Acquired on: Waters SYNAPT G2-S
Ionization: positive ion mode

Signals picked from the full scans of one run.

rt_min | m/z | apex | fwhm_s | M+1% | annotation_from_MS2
9.55 | 950.295 | 1.0e3 | 2 | - |
9.55 | 768.123 | 6.5e2 | 10 | - |
9.56 | 428.037 | 6.7e2 | 10 | - |
9.62 | 475.649 | 8.2e2 | 2 | - |
9.69 | 226.216 | 7.7e2 | 5 | - |
9.70 | 951.291 | 7.6e2 | 4 | - |
9.71 | 345.275 | 1.8e3 | 7 | - |
9.71 | 367.257 | 1.5e3 | 5 | - |
9.72 | 475.648 | 6.5e2 | 9 | - |
9.83 | 365.278 | 1.8e4 | 8 | 20 |
9.83 | 240.233 | 2.8e4 | 11 | 15 |
9.83 | 343.296 | 1.2e4 | 6 | 20 | C19H39N2O3+
9.83 | 381.252 | 9.1e3 | 9 | - |
9.83 | 707.566 | 2.6e3 | 4 | 43 |
9.83 | 383.251 | 1.0e3 | 3 | - |
9.85 | 382.255 | 2.0e3 | 8 | - |
9.92 | 301.285 | 8.3e3 | 5 | 20 |
10.09 | 517.690 | 6.1e2 | 2 | 42 |
10.22 | 489.663 | 7.4e2 | 5 | 40 |
10.24 | 978.319 | 5.9e2 | 2 | - |
10.24 | 384.564 | 5.7e2 | 8 | - |
10.27 | 344.301 | 7.7e2 | 2 | - |
10.28 | 383.252 | 7.0e2 | 10 | - |
10.35 | 489.662 | 6.3e2 | 1 | - |
10.36 | 302.289 | 7.8e2 | 6 | - |
10.37 | 285.291 | 1.0e3 | 6 | 27 |
10.37 | 428.038 | 6.0e2 | 5 | - |
10.41 | 768.121 | 9.4e2 | 6 | - |
10.41 | 230.248 | 8.2e2 | 8 | - |
10.41 | 1004.338 | 7.4e2 | 4 | 40 |
10.41 | 502.670 | 9.1e2 | 6 | 62 |
10.41 | 502.673 | 8.1e2 | 5 | - |
10.48 | 518.198 | 5.7e2 | 3 | - |
10.53 | 241.238 | 5.8e2 | 1 | - |
10.53 | 280.097 | 9.0e2 | 5 | - |
10.57 | 489.663 | 6.3e2 | 2 | - |
10.59 | 428.037 | 6.9e2 | 12 | - |
10.60 | 383.269 | 9.3e2 | 3 | - |
10.61 | 311.127 | 1.1e3 | 4 | - |
10.61 | 768.122 | 1.0e3 | 6 | - |
10.62 | 1030.349 | 7.8e2 | 3 | - |
10.63 | 516.180 | 8.3e2 | 4 | - |
10.64 | 384.564 | 9.9e2 | 1 | - |
10.65 | 515.679 | 1.7e3 | 7 | - |
10.67 | 1030.353 | 1.2e3 | 9 | - |
10.73 | 268.264 | 7.2e3 | 13 | 22 |
10.73 | 393.309 | 7.8e3 | 7 | 26 |
10.73 | 371.327 | 4.6e3 | 5 | - |
10.73 | 301.287 | 7.4e2 | 2 | - |
10.73 | 111.093 | 6.1e2 | 2 | - |
10.74 | 409.283 | 5.3e3 | 7 | 26 |
10.74 | 517.695 | 7.3e2 | 4 | - |
10.75 | 372.330 | 1.3e3 | 4 | - |
10.75 | 428.036 | 7.3e2 | 8 | - |
10.76 | 228.269 | 9.7e2 | 4 | 16 |
10.79 | 768.116 | 6.7e2 | 1 | 41 |
10.79 | 372.332 | 7.3e2 | 2 | - |
10.80 | 301.285 | 6.5e2 | 6 | - |
10.84 | 372.329 | 6.0e2 | 8 | - |
10.84 | 329.317 | 4.5e3 | 7 | 22 |
10.85 | 288.254 | 7.1e2 | 4 | - |
10.92 | 269.267 | 9.5e2 | 26 | - |
10.96 | 337.106 | 6.2e2 | 5 | - |
10.97 | 381.252 | 6.9e2 | 6 | - |
10.97 | 1030.356 | 6.2e2 | 5 | - |
10.98 | 1007.346 | 6.4e2 | 4 | - |
10.99 | 384.566 | 1.0e3 | 4 | - |
11.00 | 244.228 | 9.9e2 | 3 | - |
11.00 | 504.181 | 1.9e3 | 7 | - |
11.00 | 372.330 | 6.1e2 | 17 | - |
11.02 | 768.122 | 1.7e3 | 10 | - |
11.02 | 1008.351 | 6.2e2 | 1 | 45 |
11.05 | 1028.333 | 5.7e2 | 5 | 37 |
11.06 | 1006.353 | 3.2e3 | 11 | 46 | C37H67N7O17P3S+
11.06 | 428.037 | 1.4e3 | 10 | - |
11.06 | 515.680 | 9.8e2 | 2 | - |
11.06 | 503.680 | 4.3e3 | 14 | - |
11.06 | 1030.343 | 7.5e2 | 2 | 58 |
11.08 | 504.682 | 8.9e2 | 8 | - |
11.08 | 517.696 | 6.8e2 | 5 | - |
11.09 | 230.089 | 8.5e2 | 7 | - |
11.09 | 151.039 | 9.0e2 | 5 | - |
11.09 | 301.288 | 6.9e2 | 1 | - |
11.10 | 229.086 | 5.6e3 | 13 | 18 |
11.10 | 1008.358 | 6.5e2 | 2 | - |
11.10 | 285.291 | 6.4e2 | 4 | 28 |
11.14 | 354.285 | 8.0e2 | 5 | - |
11.16 | 768.122 | 1.3e3 | 10 | - |
11.17 | 504.678 | 7.0e2 | 2 | - |
11.18 | 1006.352 | 2.5e3 | 11 | 42 | C37H67N7O17P3S+
11.18 | 384.565 | 1.5e3 | 20 | 29 |
11.18 | 517.697 | 6.7e2 | 8 | - |
11.18 | 381.251 | 6.7e2 | 6 | - |
11.19 | 504.681 | 8.8e2 | 2 | - |
11.19 | 517.692 | 6.5e2 | 3 | - |
11.21 | 372.327 | 6.4e2 | 2 | - |
11.25 | 606.556 | 6.2e2 | 8 | - |
11.25 | 301.284 | 6.1e2 | 4 | - |
11.28 | 329.251 | 6.7e2 | 13 | - |
11.30 | 410.285 | 7.3e2 | 4 | - |
11.30 | 354.285 | 6.7e2 | 12 | - |
11.32 | 428.036 | 1.1e3 | 1 | - |
11.39 | 280.097 | 8.8e2 | 14 | - |
11.42 | 579.533 | 6.5e2 | 3 | 22 |
11.43 | 399.179 | 6.4e2 | 7 | - |
11.44 | 297.240 | 7.4e2 | 5 | 27 |
11.46 | 1020.374 | 1.1e3 | 3 | - |
11.49 | 768.123 | 1.1e3 | 14 | - |
11.49 | 244.227 | 7.3e2 | 5 | 27 |
11.51 | 606.554 | 7.5e2 | 5 | - |
11.52 | 467.203 | 6.6e2 | 2 | - |
11.53 | 445.224 | 8.3e2 | 2 | - |
11.54 | 1021.369 | 9.6e2 | 12 | - |
11.54 | 510.687 | 2.9e3 | 20 | 55 |
11.56 | 1020.368 | 2.5e3 | 16 | - |
11.56 | 1006.344 | 9.5e2 | 1 | - |
11.56 | 504.181 | 7.2e2 | 5 | - |
11.57 | 511.192 | 1.1e3 | 3 | - |
11.57 | 258.280 | 6.6e2 | 9 | - |
11.60 | 319.285 | 1.5e3 | 7 | - |
11.60 | 443.206 | 1.0e3 | 5 | - |
11.60 | 151.097 | 9.2e2 | 6 | - |
11.62 | 479.277 | 1.3e3 | 5 | - |
11.63 | 459.179 | 1.5e3 | 8 | - |
11.63 | 768.121 | 7.9e2 | 11 | - |
11.64 | 341.267 | 1.1e3 | 9 | - |
11.64 | 304.300 | 8.5e2 | 4 | - |
11.64 | 268.266 | 6.7e2 | 2 | - |
11.65 | 354.285 | 7.1e2 | 5 | - |
11.66 | 428.040 | 5.7e2 | 2 | - |
11.70 | 503.205 | 1.6e3 | 8 | - |
11.71 | 363.311 | 3.3e3 | 7 | - |
11.71 | 523.302 | 2.2e3 | 6 | 27 |
11.71 | 385.293 | 2.1e3 | 7 | 26 |
11.72 | 487.232 | 8.6e2 | 8 | - |
11.72 | 329.251 | 7.5e2 | 11 | - |
11.73 | 258.281 | 6.0e2 | 6 | - |
11.74 | 364.314 | 7.3e2 | 4 | - |
11.74 | 790.557 | 5.7e2 | 4 | - |
11.75 | 1021.372 | 7.9e2 | 7 | - |
11.76 | 421.339 | 1.1e3 | 7 | 24 |
11.76 | 437.313 | 6.9e2 | 5 | - |
11.76 | 766.656 | 5.7e2 | 7 | - |
11.76 | 399.357 | 5.7e2 | 8 | - |
11.77 | 384.567 | 6.3e2 | 2 | 44 |
11.77 | 430.317 | 5.7e2 | 2 | - |
11.79 | 407.337 | 2.1e3 | 9 | - |
11.79 | 429.319 | 1.9e3 | 7 | 28 |
11.79 | 424.363 | 1.3e3 | 7 | 41 |
11.79 | 531.258 | 1.0e3 | 6 | 23 |
11.79 | 296.295 | 7.0e2 | 8 | - |
11.79 | 568.331 | 6.8e2 | 6 | - |
11.79 | 547.232 | 9.8e2 | 6 | 25 |
11.80 | 567.329 | 1.7e3 | 7 | - |
11.81 | 408.340 | 6.8e2 | 6 | - |
11.84 | 301.285 | 6.0e2 | 10 | - |
11.84 | 469.393 | 7.2e2 | 4 | - |
11.85 | 980.595 | 7.0e2 | 3 | - |
11.85 | 451.363 | 1.2e3 | 5 | 42 |
11.85 | 473.345 | 1.4e3 | 7 | 28 |
11.86 | 468.389 | 2.3e3 | 5 | - |
11.86 | 575.284 | 1.5e3 | 9 | - |
11.86 | 517.695 | 7.5e2 | 2 | 44 |
11.86 | 591.256 | 6.0e2 | 5 | - |
11.86 | 611.352 | 7.9e2 | 5 | - |
11.87 | 893.547 | 6.1e2 | 1 | - |
11.88 | 937.570 | 6.1e2 | 5 | - |
11.89 | 421.342 | 8.0e2 | 4 | - |
11.89 | 604.601 | 6.9e2 | 11 | - |
11.89 | 469.393 | 5.9e2 | 5 | - |
11.89 | 487.230 | 5.8e2 | 4 | - |
11.90 | 517.371 | 1.1e3 | 8 | 30 |
11.90 | 936.568 | 1.1e3 | 5 | - |
11.90 | 513.420 | 8.7e2 | 1 | - |
11.90 | 848.508 | 7.9e2 | 2 | - |
11.91 | 619.310 | 9.9e2 | 5 | - |
11.91 | 385.179 | 6.1e2 | 5 | - |
11.91 | 424.364 | 8.5e2 | 11 | - |
11.91 | 892.543 | 1.5e3 | 7 | 47 |
11.92 | 766.653 | 5.9e2 | 2 | 50 |
11.92 | 893.542 | 6.8e2 | 9 | 54 |
11.92 | 848.516 | 1.4e3 | 5 | - |
11.92 | 319.285 | 6.7e2 | 5 | 30 |
11.93 | 556.442 | 1.4e3 | 7 | - |
11.93 | 512.416 | 1.8e3 | 7 | - |
11.93 | 504.181 | 6.6e2 | 2 | - |
11.94 | 365.136 | 1.1e3 | 14 | - |
11.96 | 804.490 | 1.2e3 | 10 | 42 |
11.96 | 849.519 | 9.1e2 | 5 | - |
11.96 | 429.314 | 6.4e2 | 2 | - |
11.97 | 600.468 | 1.0e3 | 5 | 25 |
11.97 | 892.537 | 9.4e2 | 6 | - |
11.98 | 429.320 | 1.3e3 | 6 | - |
11.99 | 644.495 | 6.0e2 | 6 | 53 |
12.00 | 604.605 | 8.5e2 | 5 | - |
12.01 | 1020.379 | 6.8e2 | 1 | - |
12.01 | 399.251 | 3.3e3 | 16 | - |
12.01 | 428.037 | 8.0e2 | 13 | - |
12.02 | 421.231 | 1.0e3 | 7 | - |
12.02 | 299.161 | 9.6e2 | 3 | - |
